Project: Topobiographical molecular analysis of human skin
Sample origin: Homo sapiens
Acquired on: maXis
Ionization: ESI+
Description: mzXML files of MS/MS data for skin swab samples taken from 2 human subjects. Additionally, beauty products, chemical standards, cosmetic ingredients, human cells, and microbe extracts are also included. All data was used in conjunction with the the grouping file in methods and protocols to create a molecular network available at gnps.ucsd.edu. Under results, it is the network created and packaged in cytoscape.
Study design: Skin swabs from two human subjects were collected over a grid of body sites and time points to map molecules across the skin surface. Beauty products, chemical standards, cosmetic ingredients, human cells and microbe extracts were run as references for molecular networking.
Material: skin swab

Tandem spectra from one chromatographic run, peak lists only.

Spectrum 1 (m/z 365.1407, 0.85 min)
116.071 <66>  136.121 <90>  143.073 <100>  149.024 <69>  163.073 <66>  204.950 <66>  285.281 <83>  303.289 <93>  305.078 <79>  305.255 <69>  319.155 <72>  322.959 <66>  363.252 <45>

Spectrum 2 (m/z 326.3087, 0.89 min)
99.965 <3>  104.075 <4>  109.100 <5>  125.132 <4>  132.108 <4>  137.127 <4>  151.145 <4>  153.140 <4>  163.149 <4>  187.170 <5>  189.880 <4>  195.009 <4>  226.021 <4>  249.255 <4>  267.264 <10>  268.271 <9>  285.209 <4>  285.278 <100>  286.279 <17>  303.287 <15>  304.294 <6>  326.309 <4>

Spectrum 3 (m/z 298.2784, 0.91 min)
90.063 <7>  103.075 <8>  109.101 <8>  111.081 <8>  115.080 <8>  137.135 <10>  141.168 <8>  145.124 <9>  177.166 <8>  195.207 <8>  209.941 <8>  219.202 <8>  239.233 <37>  240.237 <20>  241.262 <10>  256.711 <8>  257.246 <100>  258.249 <17>  273.089 <8>  275.225 <8>  275.256 <16>  276.260 <8>

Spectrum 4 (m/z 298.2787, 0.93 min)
89.061 <12>  97.099 <15>  109.102 <12>  111.079 <8>  123.115 <17>  125.092 <10>  137.136 <10>  139.108 <13>  163.148 <15>  169.156 <9>  173.148 <9>  187.169 <10>  191.158 <9>  201.186 <10>  239.233 <31>  240.235 <19>  254.064 <9>  257.246 <100>  258.251 <38>  275.255 <40>  276.260 <21>  288.154 <9>

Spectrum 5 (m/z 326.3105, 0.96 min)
95.088 <3>  97.102 <3>  98.103 <4>  99.041 <3>  111.118 <3>  117.088 <5>  123.115 <8>  137.132 <5>  163.131 <4>  167.106 <4>  173.154 <7>  192.188 <3>  195.169 <3>  202.190 <4>  265.249 <6>  267.268 <12>  271.042 <3>  285.277 <100>  286.281 <19>  287.286 <5>  303.289 <14>  304.286 <6>

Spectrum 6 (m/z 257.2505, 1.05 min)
95.083 <40>  103.077 <60>  107.083 <33>  111.116 <38>  117.090 <35>  121.101 <38>  123.117 <36>  125.095 <45>  126.097 <23>  131.106 <39>  135.116 <100>  139.112 <79>  140.109 <22>  146.971 <28>  153.124 <28>  159.138 <35>  163.147 <47>  167.140 <42>  173.151 <56>  177.163 <40>  181.157 <23>  205.035 <36>

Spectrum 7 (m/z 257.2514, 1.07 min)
97.105 <54>  103.075 <91>  109.098 <35>  117.090 <100>  121.098 <46>  125.098 <39>  129.086 <40>  131.105 <68>  132.112 <39>  135.117 <67>  139.111 <46>  143.142 <33>  149.136 <37>  156.139 <37>  159.134 <42>  163.147 <60>  181.158 <46>  187.174 <61>  201.186 <42>  213.927 <40>  219.219 <46>  241.210 <37>

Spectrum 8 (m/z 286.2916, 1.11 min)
97.062 <50>  103.074 <81>  107.084 <35>  109.102 <51>  117.089 <46>  121.100 <58>  125.095 <69>  127.146 <36>  131.108 <100>  145.121 <43>  149.132 <39>  153.124 <69>  159.140 <42>  173.148 <57>  187.169 <65>  201.186 <47>  209.190 <43>  215.196 <36>  229.217 <49>  233.209 <63>  247.240 <40>  265.253 <58>

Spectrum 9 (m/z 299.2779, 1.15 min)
95.082 <11>  96.085 <5>  103.076 <5>  109.100 <11>  123.115 <5>  125.097 <5>  137.132 <6>  145.122 <6>  149.129 <5>  151.109 <5>  165.167 <5>  177.145 <6>  181.160 <5>  194.937 <5>  201.182 <5>  221.224 <10>  239.237 <17>  257.246 <100>  258.249 <14>  275.257 <33>  276.259 <8>  279.061 <5>

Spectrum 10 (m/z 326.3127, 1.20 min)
95.001 <4>  97.103 <10>  103.075 <5>  109.102 <5>  110.103 <7>  123.046 <3>  123.116 <5>  155.181 <3>  165.167 <6>  177.161 <4>  181.086 <3>  205.186 <4>  249.254 <6>  266.259 <3>  267.267 <21>  268.271 <5>  284.286 <4>  285.276 <100>  286.282 <26>  287.285 <5>  303.287 <21>  304.297 <6>

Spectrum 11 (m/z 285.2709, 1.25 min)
103.074 <100>  111.078 <42>  111.116 <34>  112.118 <30>  117.091 <57>  121.100 <70>  125.094 <33>  131.105 <43>  135.119 <58>  139.110 <43>  149.131 <31>  159.133 <53>  163.147 <33>  177.146 <31>  187.165 <37>  191.177 <30>  201.180 <86>  215.201 <71>  229.215 <36>  243.230 <35>  247.240 <47>  266.250 <32>

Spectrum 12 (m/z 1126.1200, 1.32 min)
132.085 <6>  144.086 <7>  170.055 <7>  188.069 <70>  189.045 <8>  189.071 <12>  205.096 <100>  206.101 <16>  207.102 <9>  209.075 <10>  300.026 <6>  431.949 <6>  565.974 <9>  656.000 <9>  776.661 <7>  789.077 <7>  791.000 <6>  803.506 <7>  873.280 <6>  922.007 <34>  923.014 <8>  942.115 <6>

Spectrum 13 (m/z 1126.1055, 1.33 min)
118.065 <8>  132.080 <8>  144.079 <7>  170.057 <10>  188.070 <74>  189.069 <8>  205.097 <100>  206.097 <13>  228.091 <8>  287.065 <9>  677.966 <5>  769.955 <7>  789.999 <10>  922.011 <49>  923.002 <19>  924.091 <7>  940.926 <10>  944.024 <5>

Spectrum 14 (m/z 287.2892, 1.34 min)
95.086 <10>  97.103 <8>  103.075 <17>  109.102 <13>  117.087 <8>  123.114 <8>  125.096 <13>  135.116 <10>  139.112 <10>  145.119 <18>  149.130 <14>  159.137 <11>  163.147 <8>  167.140 <15>  170.016 <8>  173.149 <7>  187.165 <11>  198.011 <8>  215.200 <11>  257.250 <11>  261.241 <8>  285.277 <100>

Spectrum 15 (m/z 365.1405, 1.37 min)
133.085 <64>  147.063 <56>  188.066 <69>  189.059 <69>  229.098 <61>  243.097 <100>  251.094 <67>  305.161 <61>  325.035 <61>  345.044 <64>

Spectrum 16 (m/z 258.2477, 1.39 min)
103.075 <100>  117.092 <87>  121.106 <35>  129.087 <44>  131.101 <32>  132.111 <34>  135.096 <32>  140.116 <37>  143.105 <32>  144.107 <35>  146.121 <35>  152.953 <35>  153.125 <45>  159.136 <47>  173.159 <39>  215.203 <52>  219.202 <52>  220.227 <34>  233.207 <35>  243.137 <37>  244.161 <34>  258.246 <82>

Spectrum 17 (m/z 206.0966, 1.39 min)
91.054 <4>  101.041 <4>  104.047 <5>  115.053 <17>  117.056 <15>  118.064 <25>  119.066 <7>  130.063 <9>  131.075 <4>  132.078 <18>  133.080 <4>  140.048 <4>  142.064 <10>  143.071 <9>  144.079 <12>  145.924 <5>  146.058 <56>  147.061 <7>  159.090 <10>  188.070 <100>  189.074 <21>  190.073 <7>

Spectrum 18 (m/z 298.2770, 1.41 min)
103.077 <4>  107.086 <10>  111.115 <6>  113.131 <6>  125.132 <7>  131.045 <5>  139.108 <8>  160.970 <5>  165.159 <4>  169.045 <6>  187.166 <5>  219.040 <5>  221.214 <5>  237.062 <6>  237.226 <5>  239.236 <21>  257.202 <7>  257.246 <100>  258.246 <19>  275.255 <14>  276.254 <6>  289.279 <6>

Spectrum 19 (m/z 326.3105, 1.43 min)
101.061 <4>  103.075 <4>  109.101 <7>  111.078 <5>  111.113 <5>  117.091 <6>  123.119 <3>  131.107 <3>  137.130 <7>  149.130 <3>  159.133 <4>  163.147 <5>  192.188 <4>  201.184 <3>  226.952 <3>  267.268 <20>  268.271 <4>  285.277 <100>  286.280 <27>  303.289 <16>  304.291 <4>  306.295 <5>

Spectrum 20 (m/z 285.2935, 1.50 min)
101.059 <57>  103.076 <100>  109.101 <67>  111.117 <35>  117.090 <58>  121.102 <38>  123.114 <35>  125.096 <42>  139.112 <36>  139.151 <35>  145.123 <59>  146.124 <41>  149.130 <58>  159.137 <64>  159.988 <35>  178.165 <35>  181.159 <58>  191.179 <36>  201.185 <88>  215.203 <49>  243.222 <46>  247.237 <51>

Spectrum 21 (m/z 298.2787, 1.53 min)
103.074 <9>  107.086 <5>  109.101 <10>  117.097 <6>  137.132 <10>  139.113 <5>  145.120 <5>  151.114 <6>  152.155 <6>  153.122 <5>  165.165 <6>  177.160 <5>  187.177 <7>  219.210 <7>  235.238 <6>  238.896 <7>  239.236 <25>  240.241 <8>  257.247 <100>  258.248 <20>  275.257 <21>  279.117 <6>

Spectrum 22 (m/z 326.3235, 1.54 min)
95.087 <4>  103.076 <6>  105.033 <4>  109.101 <6>  121.098 <10>  125.131 <6>  137.129 <9>  141.168 <4>  142.015 <4>  165.990 <4>  167.142 <5>  181.155 <4>  201.184 <5>  215.894 <5>  243.227 <6>  267.268 <19>  268.274 <6>  284.746 <4>  285.277 <100>  286.280 <18>  303.286 <25>  309.046 <4>

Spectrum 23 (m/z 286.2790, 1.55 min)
103.074 <54>  107.086 <28>  117.090 <16>  121.100 <28>  125.096 <18>  135.114 <25>  139.114 <23>  149.131 <30>  153.125 <27>  164.149 <18>  181.159 <35>  187.165 <33>  191.178 <28>  195.175 <28>  201.182 <26>  215.201 <30>  229.217 <18>  243.226 <23>  247.241 <36>  257.077 <16>  257.249 <17>  286.281 <100>

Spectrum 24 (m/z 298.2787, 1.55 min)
95.084 <5>  107.082 <6>  109.106 <6>  111.119 <5>  115.113 <5>  133.095 <7>  137.135 <8>  144.105 <5>  167.145 <5>  187.163 <5>  195.176 <5>  219.219 <6>  221.227 <9>  237.218 <5>  239.234 <16>  257.246 <100>  258.250 <13>  259.257 <5>  275.257 <29>  277.254 <5>  278.109 <5>  281.141 <5>

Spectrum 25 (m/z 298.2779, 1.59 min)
91.964 <6>  109.102 <9>  125.092 <6>  129.091 <7>  135.114 <5>  139.108 <4>  145.120 <7>  163.149 <4>  167.145 <4>  171.062 <5>  185.153 <4>  221.045 <5>  221.224 <7>  237.222 <5>  238.074 <6>  239.235 <28>  240.239 <5>  257.055 <4>  257.246 <100>  258.250 <30>  275.257 <32>  279.054 <5>

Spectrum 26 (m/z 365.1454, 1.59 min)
115.056 <100>  120.076 <96>  188.068 <79>  205.090 <100>  243.097 <79>  285.268 <75>  286.873 <83>  304.075 <83>  347.097 <79>  363.125 <92>

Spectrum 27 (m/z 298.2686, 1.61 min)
97.102 <6>  103.076 <9>  106.066 <6>  111.088 <5>  113.098 <5>  117.097 <4>  125.094 <8>  131.109 <8>  135.120 <4>  145.114 <4>  159.141 <4>  171.174 <4>  173.138 <5>  181.156 <5>  239.236 <18>  240.247 <6>  257.246 <100>  258.250 <24>  259.252 <8>  275.258 <25>  276.254 <5>  281.044 <5>

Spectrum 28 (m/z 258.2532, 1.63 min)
95.086 <34>  103.074 <100>  107.084 <41>  111.078 <23>  115.113 <24>  117.088 <40>  123.121 <28>  125.096 <63>  131.107 <45>  132.110 <23>  135.117 <35>  139.114 <65>  145.119 <23>  167.145 <23>  173.151 <56>  187.168 <60>  188.174 <26>  197.189 <23>  219.196 <21>  220.211 <32>  221.199 <25>  244.112 <22>

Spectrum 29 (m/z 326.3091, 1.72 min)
103.076 <3>  109.097 <4>  113.131 <5>  122.062 <3>  123.116 <4>  125.101 <3>  135.120 <3>  136.116 <4>  142.129 <3>  167.180 <3>  202.184 <3>  205.053 <3>  215.197 <3>  249.251 <3>  267.267 <16>  268.270 <5>  283.272 <3>  285.277 <100>  286.280 <21>  287.291 <3>  303.290 <18>  304.290 <5>

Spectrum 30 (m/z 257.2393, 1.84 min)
89.059 <52>  93.071 <50>  95.086 <52>  103.075 <93>  107.088 <52>  109.106 <45>  111.079 <89>  117.088 <95>  125.093 <77>  131.104 <75>  139.111 <86>  145.121 <84>  159.131 <100>  167.149 <48>  173.146 <48>  177.158 <52>  187.170 <77>  201.182 <70>  202.184 <57>  219.204 <57>  237.217 <89>  239.144 <91>

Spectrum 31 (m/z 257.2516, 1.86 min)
95.087 <22>  103.074 <100>  107.084 <50>  111.079 <43>  117.091 <75>  121.101 <39>  125.096 <51>  133.092 <25>  135.116 <49>  139.110 <36>  145.121 <25>  153.125 <34>  156.139 <38>  159.137 <32>  167.145 <32>  173.150 <34>  189.045 <22>  195.037 <22>  201.182 <61>  219.209 <25>  239.144 <41>  241.871 <23>

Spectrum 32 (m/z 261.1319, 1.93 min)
125.094 <40>  127.072 <43>  129.055 <41>  130.067 <40>  157.037 <41>  157.136 <50>  159.086 <33>  169.073 <36>  173.015 <34>  183.103 <45>  188.072 <100>  205.095 <40>  216.110 <65>  217.125 <34>  222.991 <33>  229.077 <33>  235.007 <38>  242.109 <36>  244.040 <33>  244.102 <40>  248.151 <33>  259.251 <55>

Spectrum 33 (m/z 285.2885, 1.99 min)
97.105 <62>  103.076 <72>  105.069 <48>  107.085 <48>  115.075 <50>  117.089 <90>  121.098 <74>  136.116 <46>  145.123 <42>  153.125 <72>  173.149 <66>  187.164 <44>  188.166 <44>  191.194 <48>  199.176 <52>  201.185 <100>  210.065 <44>  210.088 <50>  215.056 <46>  239.059 <44>  265.245 <88>  267.148 <44>

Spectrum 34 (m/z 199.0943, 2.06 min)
117.935 <24>  125.061 <24>  126.057 <25>  131.059 <100>  135.084 <26>  140.046 <36>  141.094 <18>  143.064 <29>  147.077 <24>  151.114 <24>  155.102 <29>  156.109 <25>  156.969 <31>  158.002 <32>  158.961 <29>  175.032 <29>  176.064 <25>  179.067 <44>  181.084 <46>  183.100 <22>  193.140 <43>  197.100 <27>

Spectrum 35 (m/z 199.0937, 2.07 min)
104.052 <28>  114.969 <22>  117.942 <34>  119.087 <29>  123.078 <34>  128.954 <28>  131.061 <100>  135.945 <25>  137.092 <18>  140.106 <25>  143.059 <22>  147.055 <29>  151.034 <28>  163.070 <23>  169.102 <22>  175.031 <64>  181.085 <69>  183.098 <23>  191.098 <24>  197.083 <23>  197.131 <23>

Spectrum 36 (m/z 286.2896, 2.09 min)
103.074 <46>  111.117 <78>  123.044 <41>  125.099 <50>  126.088 <43>  135.116 <78>  139.119 <41>  145.121 <69>  151.075 <41>  171.092 <48>  181.162 <44>  187.170 <65>  191.182 <48>  209.155 <48>  209.193 <100>  215.199 <82>  221.057 <48>  229.212 <61>  244.245 <44>  249.232 <43>  257.254 <50>  284.157 <80>

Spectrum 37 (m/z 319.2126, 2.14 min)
106.034 <6>  132.087 <6>  134.044 <5>  153.093 <5>  155.030 <5>  171.098 <100>  172.104 <16>  184.014 <6>  188.130 <6>  194.053 <6>  195.101 <4>  205.098 <5>  209.076 <10>  209.101 <5>  225.071 <4>  230.136 <8>  237.078 <6>  247.087 <6>  253.102 <5>  263.094 <6>  274.128 <9>  291.101 <5>

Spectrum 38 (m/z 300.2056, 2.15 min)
105.035 <7>  117.090 <7>  123.118 <14>  129.088 <8>  133.083 <12>  135.080 <6>  137.057 <20>  139.045 <7>  143.114 <7>  149.054 <6>  174.076 <7>  179.178 <6>  187.074 <7>  187.167 <7>  201.176 <11>  239.235 <18>  257.246 <100>  258.250 <37>  275.021 <8>  275.256 <13>  283.176 <17>  298.251 <7>

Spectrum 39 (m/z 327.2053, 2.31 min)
95.044 <9>  97.102 <10>  107.051 <16>  131.066 <9>  135.086 <9>  149.095 <10>  153.123 <9>  157.119 <8>  175.051 <9>  178.112 <9>  209.181 <10>  216.204 <9>  249.259 <11>  267.266 <25>  268.279 <8>  285.277 <100>  286.281 <23>  287.299 <12>  293.100 <9>  303.291 <13>  304.300 <12>  325.060 <10>

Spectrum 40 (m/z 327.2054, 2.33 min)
97.101 <6>  102.047 <6>  109.101 <6>  111.123 <7>  117.088 <6>  120.043 <7>  123.118 <7>  125.133 <7>  126.142 <6>  133.085 <12>  137.129 <10>  177.055 <6>  187.166 <9>  243.240 <11>  267.269 <21>  268.270 <15>  269.141 <8>  285.278 <100>  286.281 <24>  287.283 <7>  303.290 <21>  308.225 <6>

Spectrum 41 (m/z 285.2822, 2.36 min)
103.075 <16>  117.090 <10>  125.092 <9>  135.118 <8>  139.110 <11>  140.107 <8>  149.131 <16>  159.029 <8>  171.140 <8>  191.095 <9>  201.181 <13>  207.142 <13>  209.196 <9>  210.117 <10>  215.193 <14>  215.237 <8>  243.230 <18>  265.138 <13>  265.247 <12>  269.268 <9>  283.152 <37>  285.278 <100>

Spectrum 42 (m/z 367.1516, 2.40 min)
106.029 <7>  121.041 <5>  139.052 <6>  169.081 <5>  212.020 <6>  235.165 <5>  243.131 <7>  244.112 <6>  248.101 <5>  298.076 <6>  304.174 <7>  320.109 <6>  323.989 <7>  334.116 <6>  343.686 <7>  345.063 <6>  345.148 <5>  349.208 <6>  352.134 <6>  360.239 <7>  365.135 <100>  367.150 <28>

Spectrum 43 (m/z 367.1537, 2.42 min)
122.038 <7>  139.047 <7>  139.113 <6>  148.043 <8>  149.037 <7>  191.079 <6>  192.988 <7>  219.122 <8>  254.023 <7>  272.061 <8>  273.059 <6>  305.143 <7>  309.126 <8>  323.160 <8>  324.143 <6>  331.172 <7>  341.229 <7>  346.990 <8>  349.159 <7>  351.221 <5>  365.134 <100>

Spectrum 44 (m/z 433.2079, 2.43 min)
133.085 <19>  152.101 <7>  163.073 <6>  177.112 <7>  184.154 <6>  191.095 <6>  209.079 <7>  221.140 <8>  249.113 <6>  278.056 <7>  283.174 <7>  285.071 <6>  309.140 <6>  335.065 <6>  341.229 <6>  348.075 <6>  361.047 <6>  371.226 <8>  415.252 <49>  416.253 <22>  427.231 <6>  433.203 <100>

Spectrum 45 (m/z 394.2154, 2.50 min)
130.993 <31>  135.047 <41>  137.062 <36>  142.005 <31>  143.107 <38>  150.026 <33>  166.090 <31>  167.024 <36>  180.073 <38>  190.085 <38>  197.079 <34>  211.078 <43>  221.069 <39>  234.111 <34>  305.127 <33>  327.153 <34>  329.101 <33>  338.107 <34>  347.191 <31>  354.215 <38>  386.222 <36>  394.213 <100>

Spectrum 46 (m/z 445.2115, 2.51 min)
133.065 <6>  133.089 <3>  161.061 <3>  161.092 <4>  167.104 <5>  175.078 <4>  193.083 <8>  194.072 <3>  199.116 <5>  217.122 <5>  229.121 <7>  247.134 <21>  248.132 <8>  265.143 <100>  266.142 <16>  267.145 <8>  302.092 <4>  307.144 <4>  315.182 <4>  319.169 <3>  439.207 <4>  443.237 <5>

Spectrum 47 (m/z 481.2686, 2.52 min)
135.086 <51>  136.012 <51>  141.052 <51>  170.000 <51>  178.117 <95>  197.050 <59>  211.075 <57>  219.066 <54>  229.077 <54>  239.961 <54>  308.117 <68>  309.137 <57>  313.058 <54>  315.124 <100>  361.201 <57>  384.801 <59>  387.133 <59>  392.176 <65>  396.163 <59>  406.715 <65>  419.683 <54>  478.319 <54>

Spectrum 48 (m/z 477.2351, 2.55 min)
92.082 <3>  111.046 <3>  116.071 <3>  133.049 <4>  133.085 <7>  153.110 <4>  157.059 <3>  177.110 <8>  178.117 <4>  211.115 <3>  239.133 <4>  257.131 <3>  259.105 <6>  262.132 <3>  265.163 <5>  275.129 <3>  315.119 <4>  330.134 <3>  371.219 <5>  459.277 <47>  460.288 <8>  477.228 <100>

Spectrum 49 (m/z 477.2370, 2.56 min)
107.050 <16>  115.038 <11>  131.051 <7>  133.047 <9>  133.085 <34>  134.090 <10>  150.098 <8>  169.065 <7>  177.112 <29>  178.110 <7>  211.074 <10>  215.105 <7>  221.132 <12>  239.144 <8>  259.076 <8>  277.100 <8>  372.234 <9>  382.208 <7>  399.021 <7>  459.276 <100>  460.281 <42>  461.281 <17>

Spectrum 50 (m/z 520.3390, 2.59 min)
126.052 <9>  133.085 <57>  177.110 <14>  216.824 <10>  219.097 <14>  221.143 <11>  225.050 <9>  276.946 <10>  325.684 <9>  326.172 <9>  327.197 <13>  337.100 <14>  344.048 <10>  408.135 <11>  415.258 <9>  499.000 <10>  503.302 <100>  504.303 <19>  505.312 <19>  507.499 <12>  517.298 <18>  518.286 <12>

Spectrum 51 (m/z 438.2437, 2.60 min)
122.025 <12>  135.116 <11>  136.081 <11>  160.088 <11>  197.074 <9>  213.067 <15>  221.075 <14>  253.023 <11>  255.038 <11>  255.146 <11>  263.131 <12>  264.102 <11>  265.141 <11>  267.151 <12>  270.166 <11>  313.145 <14>  330.202 <11>  391.165 <12>  400.957 <12>  401.093 <12>  419.231 <13>  438.238 <100>

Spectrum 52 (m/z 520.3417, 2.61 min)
123.042 <9>  177.113 <16>  178.040 <8>  178.109 <14>  179.055 <10>  189.031 <10>  201.103 <9>  219.125 <9>  221.133 <15>  222.146 <9>  281.141 <9>  309.190 <14>  317.109 <9>  327.201 <14>  459.277 <9>  500.272 <20>  501.276 <9>  503.307 <100>  504.307 <42>  505.300 <10>  507.495 <9>  517.305 <11>

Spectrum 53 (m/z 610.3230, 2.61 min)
125.068 <55>  195.070 <52>  207.056 <50>  221.075 <55>  260.108 <50>  270.071 <57>  293.147 <50>  299.114 <60>  312.263 <50>  337.104 <57>  354.997 <62>  365.136 <55>  366.141 <100>  367.177 <77>  375.044 <52>  419.182 <52>  438.132 <60>  461.072 <60>  505.193 <52>  558.260 <57>  591.221 <52>  607.219 <77>

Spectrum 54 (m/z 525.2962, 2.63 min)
110.072 <51>  153.066 <29>  163.074 <41>  169.045 <28>  171.059 <29>  209.089 <29>  209.109 <27>  212.104 <34>  219.099 <27>  250.156 <35>  284.159 <27>  318.140 <29>  338.118 <27>  399.728 <32>  429.124 <27>  475.155 <30>  486.108 <28>  505.317 <56>  522.261 <100>  522.803 <35>  523.194 <28>  523.265 <68>

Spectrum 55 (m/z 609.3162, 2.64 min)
106.034 <7>  110.067 <12>  134.046 <6>  155.005 <6>  179.109 <7>  195.115 <6>  237.090 <6>  267.155 <12>  283.017 <6>  303.050 <19>  307.144 <6>  309.126 <6>  363.162 <8>  365.130 <15>  381.346 <7>  395.210 <6>  465.107 <9>  503.206 <6>  504.161 <7>  606.222 <18>  607.268 <6>  609.310 <100>

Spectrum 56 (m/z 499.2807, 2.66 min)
98.970 <20>  111.041 <21>  133.085 <100>  177.111 <35>  181.050 <87>  195.132 <22>  199.061 <21>  199.094 <37>  221.134 <30>  243.132 <21>  267.152 <21>  271.093 <46>  281.161 <22>  305.160 <47>  323.170 <21>  331.172 <40>  343.099 <45>  349.185 <27>  367.196 <30>  459.251 <21>  481.259 <22>  497.240 <43>

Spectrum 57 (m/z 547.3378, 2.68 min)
133.085 <73>  159.109 <9>  175.099 <15>  176.100 <9>  177.112 <60>  178.111 <9>  221.139 <32>  265.161 <19>  309.186 <11>  321.125 <12>  327.199 <22>  352.190 <14>  353.221 <12>  367.188 <9>  371.227 <9>  406.234 <9>  459.278 <12>  481.258 <10>  490.303 <10>  533.317 <10>  544.301 <15>  547.330 <100>

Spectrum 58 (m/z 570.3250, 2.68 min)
142.083 <56>  169.068 <59>  181.050 <100>  187.079 <63>  190.096 <54>  241.055 <63>  241.080 <56>  249.119 <61>  297.119 <54>  325.157 <49>  328.179 <59>  333.117 <54>  337.102 <54>  361.194 <54>  382.232 <73>  426.098 <61>  507.273 <54>  562.269 <63>  564.020 <49>  566.281 <51>  567.249 <49>  568.292 <56>

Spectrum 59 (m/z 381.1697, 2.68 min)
93.049 <9>  105.070 <8>  121.038 <12>  123.055 <7>  139.051 <16>  200.112 <8>  207.067 <8>  207.103 <10>  209.115 <8>  239.047 <8>  247.134 <8>  250.090 <8>  257.106 <9>  279.121 <9>  327.142 <9>  333.121 <9>  335.156 <8>  336.723 <9>  344.195 <8>  363.155 <8>  379.170 <16>  381.165 <100>

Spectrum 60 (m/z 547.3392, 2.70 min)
125.061 <11>  131.065 <10>  133.086 <54>  147.041 <10>  151.033 <10>  177.110 <43>  181.048 <17>  201.100 <10>  206.079 <10>  221.137 <15>  225.071 <10>  265.153 <14>  309.197 <16>  353.218 <13>  371.226 <17>  390.096 <10>  459.275 <14>  481.261 <14>  489.124 <10>  503.301 <24>  545.192 <18>  547.331 <100>
